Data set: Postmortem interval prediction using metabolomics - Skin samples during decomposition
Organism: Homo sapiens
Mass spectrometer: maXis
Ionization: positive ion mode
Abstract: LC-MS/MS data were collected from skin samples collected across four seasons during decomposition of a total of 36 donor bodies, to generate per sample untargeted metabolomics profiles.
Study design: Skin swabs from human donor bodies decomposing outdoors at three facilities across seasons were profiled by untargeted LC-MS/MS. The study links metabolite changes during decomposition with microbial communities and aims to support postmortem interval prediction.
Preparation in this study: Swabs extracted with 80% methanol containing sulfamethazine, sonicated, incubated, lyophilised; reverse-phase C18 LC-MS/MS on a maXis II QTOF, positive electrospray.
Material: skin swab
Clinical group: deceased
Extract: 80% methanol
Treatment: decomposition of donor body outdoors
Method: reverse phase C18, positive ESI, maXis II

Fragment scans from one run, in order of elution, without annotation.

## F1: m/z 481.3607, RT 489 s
<Mz>481.3591 479.3515 478.3286 463.4102 445.3319 429.3689 411.3148 356.2950 326.2393 282.0535 273.2740 267.1908 251.0429 181.1080 163.1125 111.0428 109.1012 109.0599</Mz>
<I>100.0 25.6 6.6 7.0 5.5 6.9 5.2 5.2 5.7 6.5 5.4 6.4 12.5 5.3 6.0 7.4 6.4 5.4</I>

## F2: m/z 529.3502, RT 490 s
<Mz>527.4014 486.3532 439.3190 433.4410 373.3123 339.2278 325.1277 298.2199 297.2181 260.1956 245.0989 225.8279 223.0591 221.2028 217.1143 195.1532 121.0826 111.0624</Mz>
<I>100.0 47.1 36.8 38.2 44.9 49.3 39.7 45.6 63.2 41.9 47.8 44.1 45.6 38.2 88.3 38.2 36.0 53.0</I>

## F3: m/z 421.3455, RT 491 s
<Mz>421.3510 403.3956 401.3508 293.1075 283.2444 275.2348 251.0439 243.2041 239.1850 229.1939 199.1506 190.1175 180.9943 178.1817 170.9889 163.1467 149.0865 137.1328</Mz>
<I>100.0 14.0 17.2 18.9 18.9 12.0 29.0 16.5 12.9 18.2 18.0 12.2 19.1 14.2 12.2 23.0 14.4 13.5</I>

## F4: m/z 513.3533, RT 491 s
<Mz>513.3572 511.3578 511.3105 413.2579 397.2637 365.2821 270.1831 259.1620 233.1380 213.1621 193.1234 190.0120 187.1471 162.0582 121.0991 119.0891 97.1057 95.0525</Mz>
<I>100.0 42.8 34.8 22.4 35.2 26.0 26.8 24.4 21.2 24.0 30.4 30.4 21.2 22.8 23.2 21.6 21.2 22.0</I>

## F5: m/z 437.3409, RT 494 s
<Mz>437.3412 435.2871 421.2707 419.3891 403.1917 385.3164 367.2883 329.2491 226.1720 215.1568 203.1405 195.1087 193.1842 183.1090 166.0961 165.1379 161.1300 147.1612</Mz>
<I>100.0 30.6 21.1 29.2 23.4 24.9 25.8 32.5 21.1 23.9 22.0 23.9 31.1 27.8 40.7 24.4 26.3 27.3</I>

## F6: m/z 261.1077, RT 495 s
<Mz>94.1926 82.3798</Mz>
<I>100.0 100.0</I>

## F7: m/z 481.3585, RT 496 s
<Mz>481.3626 479.4045 479.3411 463.3561 461.2841 299.2340 277.1707 256.2402 237.1517 229.1848 229.1155 227.1060 223.1218 185.1564 167.1041 165.1244 163.0795 153.0514</Mz>
<I>100.0 14.5 79.4 10.7 12.4 10.5 7.8 12.1 11.2 8.3 8.7 9.2 11.2 8.7 9.2 8.7 13.4 7.8</I>

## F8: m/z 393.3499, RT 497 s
<Mz>393.3519 390.8607 309.2558 296.2301 279.1494 253.1949 252.1687 193.1581 170.0840 157.1020 149.1393 139.1494 133.1008 124.1228 107.0816 97.1004 83.0844 83.0528</Mz>
<I>100.0 10.2 23.3 14.6 10.0 11.9 22.8 12.2 10.7 19.9 11.5 17.3 13.6 11.5 11.9 11.9 24.5 9.8</I>

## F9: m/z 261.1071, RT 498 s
<Mz>261.1067 122.9746 113.7216 99.0420</Mz>
<I>100.0 4.4 4.4 14.8</I>

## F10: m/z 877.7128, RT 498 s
<Mz>875.6222 874.7194 874.6072 710.3350 443.3484 441.3429 440.3594 439.3652 425.2892 411.3410 347.2346 295.1900 287.2072 283.2660 247.0536 205.1226 159.1166 94.0722</Mz>
<I>27.7 19.6 19.3 19.6 16.7 37.2 79.4 100.0 20.8 20.2 19.6 17.3 16.7 25.3 20.8 19.6 19.0 17.0</I>

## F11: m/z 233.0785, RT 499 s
<Mz>169.9722 125.1296</Mz>
<I>100.0 46.2</I>

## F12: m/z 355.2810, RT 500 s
<Mz>355.2813 353.3561 338.2878 337.2855 335.2955 331.2793 313.3352 279.2781 242.0946 203.1787 186.1358 169.1028 161.1329 111.1051</Mz>
<I>100.0 12.2 13.1 19.0 13.7 15.5 11.3 19.0 18.8 16.7 10.4 23.2 18.8 16.4</I>

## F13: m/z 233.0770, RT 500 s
<Mz>187.1346 129.9696</Mz>
<I>100.0 97.5</I>

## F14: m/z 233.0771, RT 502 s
<Mz>233.0781 189.1208</Mz>
<I>100.0 13.4</I>

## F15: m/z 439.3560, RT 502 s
<Mz>439.3509 437.3769 423.3426 422.3490 405.3584 285.1860 260.1709 215.1778 205.1604 188.1322 175.1558 161.1373 155.0849 135.0974 123.1237 123.1061 119.0786 95.0888</Mz>
<I>100.0 36.5 25.2 26.4 19.0 18.7 18.1 19.4 19.4 20.0 19.4 19.0 18.1 18.4 26.8 35.8 20.3 21.9</I>

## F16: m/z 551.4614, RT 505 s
<Mz>551.4604 549.4409 548.4845 522.1879 407.3610 339.0549 299.2587 295.2067 293.1804 278.2084 270.1845 261.2539 259.2153 239.1191 189.1061 181.0764 165.0674 109.0933</Mz>
<I>100.0 2.6 2.5 1.9 2.7 1.9 2.0 5.7 2.4 2.0 2.2 3.2 1.9 2.2 2.3 2.0 1.9 2.5</I>

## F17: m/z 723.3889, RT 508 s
<Mz>723.3914 721.5092 721.4141 668.3132 667.3231 667.2580 613.2634 612.2651 611.2584 555.2066 521.2643 499.1520 465.2026 337.0985 337.0669 335.1581 267.1204 223.1310</Mz>
<I>100.0 3.2 10.3 5.2 13.0 2.8 2.8 4.5 5.2 5.3 3.6 6.4 3.7 8.4 5.0 3.3 3.5 2.3</I>

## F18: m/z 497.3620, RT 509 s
<Mz>495.3389 495.3144 494.2680 455.3394 399.2798 358.2278 355.2370 332.2387 331.2253 313.2343 305.2154 250.1898 219.1524 211.1000 182.1485 165.0895 159.1023 107.0783</Mz>
<I>58.7 54.8 64.4 52.9 100.0 56.7 63.5 83.7 79.8 53.9 78.9 60.6 51.9 51.9 69.2 51.0 54.8 55.8</I>

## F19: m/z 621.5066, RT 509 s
<Mz>621.5067 619.4995 619.4169 618.4874 618.4587 618.4026 605.3514 405.2945 401.2903 379.3362 301.1859 262.2523 233.0746 229.9216 201.1247 155.0955 119.0862 95.0876</Mz>
<I>100.0 3.3 4.9 3.1 3.8 2.8 2.9 2.8 2.9 3.0 3.2 3.8 8.0 2.9 2.8 3.3 3.2 4.9</I>

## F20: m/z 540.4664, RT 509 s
<Mz>538.4184 538.2355 523.4295 522.4658 522.3926 507.3638 501.3718 463.2965 411.3386 406.2873 383.3308 295.2322 282.2771 267.1796 250.1909 183.1432 173.1315 156.1033</Mz>
<I>71.9 50.3 46.0 79.1 43.2 49.6 41.0 53.2 48.9 38.9 63.3 48.9 100.0 39.6 41.0 46.7 41.7 71.2</I>

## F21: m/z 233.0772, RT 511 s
<Mz>173.0319 143.0684 126.9594 93.0661</Mz>
<I>75.0 32.2 48.2 100.0</I>

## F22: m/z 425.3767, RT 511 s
<Mz>425.3723 423.3606 293.1098 286.2552 271.2414 243.1993 241.2011 206.1456 203.1817 203.1487 191.1842 189.1393 180.9916 177.1647 159.1085 119.0881 109.1005 95.0871</Mz>
<I>100.0 66.7 31.2 27.2 25.1 26.3 32.7 23.1 51.2 39.6 31.8 33.8 69.9 29.2 25.1 46.5 50.3 36.1</I>

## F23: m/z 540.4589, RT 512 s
<Mz>540.4655 522.4297 521.3332 411.3453 313.2019 295.2190 292.2486 283.1889 282.2759 277.1905 245.0907 219.2104 183.1453 174.1117 156.0983 126.0521 115.0803 111.0808</Mz>
<I>100.0 14.4 10.2 10.1 13.9 26.2 9.4 20.5 10.6 16.0 9.2 10.2 13.4 12.0 12.2 10.4 10.8 9.2</I>

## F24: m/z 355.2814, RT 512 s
<Mz>355.2838 353.2757 337.3356 279.2038 179.0966 163.0909 142.1690 135.1171</Mz>
<I>100.0 31.6 19.6 17.2 12.4 23.4 14.4 22.5</I>

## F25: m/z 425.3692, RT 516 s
<Mz>425.3655 423.3261 423.2498 407.3664 280.2227 237.0569 231.1378 215.1375 205.1897 203.1955 203.1642 201.1610 197.1497 180.9862 176.1106 165.1568 137.1331 95.0886</Mz>
<I>100.0 35.8 54.4 25.7 17.6 40.7 17.9 20.2 17.9 21.2 22.5 40.4 29.3 72.7 18.6 18.6 27.4 21.2</I>

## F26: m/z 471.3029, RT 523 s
<Mz>471.3093 469.4088 469.2789 432.3492 413.4027 261.2140 255.0079 253.1449 223.9439 172.1387 163.1134 153.1582 127.0763 125.1004 119.0871 108.0900 97.0999 96.0432</Mz>
<I>100.0 11.0 9.4 8.4 12.8 16.7 10.5 7.8 8.4 9.4 11.0 8.9 13.2 19.0 12.5 8.2 9.4 8.0</I>

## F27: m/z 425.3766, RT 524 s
<Mz>409.3487 409.2891 269.1960 217.1866 203.1770 191.1688 187.1479 180.9937 177.1592 173.0966 161.1386 147.1019 133.0991 123.1119 123.0806 121.1013 109.1027 95.0880</Mz>
<I>100.0 16.6 41.6 26.0 36.4 17.9 21.7 31.8 24.7 64.8 22.6 18.5 23.9 20.9 16.6 37.3 22.2 17.1</I>

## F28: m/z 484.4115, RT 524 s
<Mz>484.4136 482.4042 482.3551 450.4774 443.3479 442.3014 441.2990 441.2226 423.9485 289.2761 283.2207 269.2436 269.2301 248.2165 203.1717 149.1337 123.1141 93.0722</Mz>
<I>29.6 8.1 7.7 6.5 8.9 29.1 100.0 19.4 8.5 6.1 7.1 6.5 7.1 6.6 6.1 7.7 6.6 6.2</I>

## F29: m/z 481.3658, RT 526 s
<Mz>481.3690 479.3741 465.3900 442.2975 442.2582 442.2038 441.2949 441.1447 424.3336 423.3219 407.2970 366.3139 365.2915 365.2636 346.2891 309.2061 181.0740 79.0425</Mz>
<I>70.4 23.3 11.4 34.7 10.8 10.4 100.0 9.6 9.8 14.1 14.9 9.8 18.2 17.7 14.9 15.7 12.2 10.8</I>

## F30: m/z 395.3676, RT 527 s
<Mz>395.3730 393.3542 393.3004 313.3031 293.2671 175.1526 173.0992 173.0502 169.0807 159.1043 157.0966 155.0689 145.1072 144.1132 131.0889 113.1255 97.1043 93.0694</Mz>
<I>100.0 23.8 17.9 15.1 15.1 24.6 15.1 15.1 23.1 14.9 20.0 92.3 19.2 17.2 24.6 16.7 14.9 21.0</I>
